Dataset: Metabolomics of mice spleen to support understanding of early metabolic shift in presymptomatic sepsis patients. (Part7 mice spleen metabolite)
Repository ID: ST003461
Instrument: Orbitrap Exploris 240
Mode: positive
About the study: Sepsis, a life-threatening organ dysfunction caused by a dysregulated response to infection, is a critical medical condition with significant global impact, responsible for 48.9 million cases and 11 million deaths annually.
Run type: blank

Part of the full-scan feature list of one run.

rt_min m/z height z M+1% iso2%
9.75 237.185 9.5e4 - - -
9.76 540.332 3.9e5 1 35 -
9.76 444.362 3.2e5 - - -
9.78 221.117 9.4e4 - - -
9.78 579.361 7.7e4 - - -
9.79 343.296 2.0e5 - - -
9.79 481.817 9.2e4 - - -
9.79 137.096 7.4e4 - - -
9.79 153.127 6.1e4 - - -
9.80 267.194 1.9e5 - - -
9.80 296.899 7.1e4 - - -
9.81 406.121 2.5e5 - - -
9.81 244.227 1.2e5 - - -
9.81 225.148 9.9e4 - - -
9.81 203.081 9.2e4 - - -
9.81 99.080 8.2e4 - - -
9.81 327.078 8.0e4 - - -
9.82 227.201 2.9e5 - - -
9.82 209.190 1.6e5 - - -
9.82 535.902 9.6e4 - - -
9.82 255.158 8.3e4 - - -
9.82 223.169 8.2e4 - - -
9.82 135.117 6.5e4 - - -
9.83 513.322 1.1e5 - - -
9.84 179.107 9.5e4 - - -
9.84 441.298 9.3e4 - - -
9.84 123.055 6.1e4 - - -
9.84 347.125 6.0e4 - - -
9.86 299.222 1.4e5 - - -
9.86 339.214 1.1e5 - - -
9.86 84.044 8.4e4 - - -
9.87 214.217 2.3e5 - - -
9.87 383.141 2.2e5 - - -
9.87 535.400 1.1e5 - - -
9.87 240.232 9.3e4 - - -
9.87 512.795 8.1e4 - - -
9.87 564.360 7.2e4 - - -
9.87 438.379 6.6e4 - - -
9.87 154.123 5.8e4 - - -
9.88 477.301 8.1e4 - - -
9.88 98.079 7.1e4 - - -
9.89 301.238 1.7e5 - - -
9.89 189.112 1.0e5 - - -
9.89 557.348 8.4e4 - - -
9.90 290.926 1.1e5 - - -
9.90 113.096 7.0e4 - - -
9.90 143.070 6.7e4 - - -
9.90 350.947 6.7e4 - - -
9.91 694.496 1.5e5 - - -
9.91 311.220 1.3e5 - - -
9.91 125.096 9.3e4 - - -
9.92 289.237 2.1e5 - - -
9.92 469.296 8.6e4 - - -
9.92 440.869 8.1e4 - - -
9.92 354.270 7.9e4 - - -
9.92 512.416 7.5e4 - - -
9.93 513.388 1.1e5 - - -
9.93 355.246 9.6e4 - - -
9.93 424.363 9.4e4 - - -
9.93 337.272 7.5e4 - - -
9.93 716.437 7.0e4 - - -
9.94 571.429 2.3e5 2 64 -
9.94 804.492 1.1e5 - - -
9.94 163.075 8.6e4 - - -
9.94 521.829 7.7e4 - - -
9.94 427.378 6.5e4 - - -
9.96 614.447 1.2e5 - - -
9.96 659.480 8.4e4 - - -
9.97 285.242 3.0e5 - - -
9.97 329.211 2.2e5 - - -
9.97 243.195 1.8e5 - - -
9.97 127.112 1.6e5 - - -
9.97 356.352 1.6e5 - - -
9.97 276.290 1.5e5 - - -
9.97 570.421 1.4e5 - - -
9.97 615.454 9.8e4 - - -
9.97 649.303 7.5e4 - - -
9.98 518.812 7.2e4 - - -
9.98 237.221 6.9e4 - - -
9.99 480.157 3.9e5 1 44 -
9.99 167.055 1.5e5 - - -
9.99 526.395 1.4e5 - - -
9.99 482.369 1.4e5 - - -
9.99 565.855 9.3e4 - - -
9.99 99.080 7.7e4 - - -
10.00 371.101 3.6e5 1 32 -
10.00 297.083 3.5e5 - - -
10.00 445.120 3.3e5 1 37 -
10.00 223.064 2.5e5 - - -
10.00 438.343 1.0e5 - - -
10.00 277.180 1.0e5 - - -
10.00 422.311 7.8e4 - - -
10.00 70.065 7.6e4 - - -
10.01 491.309 8.4e4 - - -
10.01 237.185 7.6e4 - - -
10.01 397.272 7.1e4 - - -
10.01 197.117 6.5e4 - - -
10.02 244.191 7.9e4 - - -
10.02 564.359 7.3e4 - - -
10.03 548.452 9.2e4 - - -
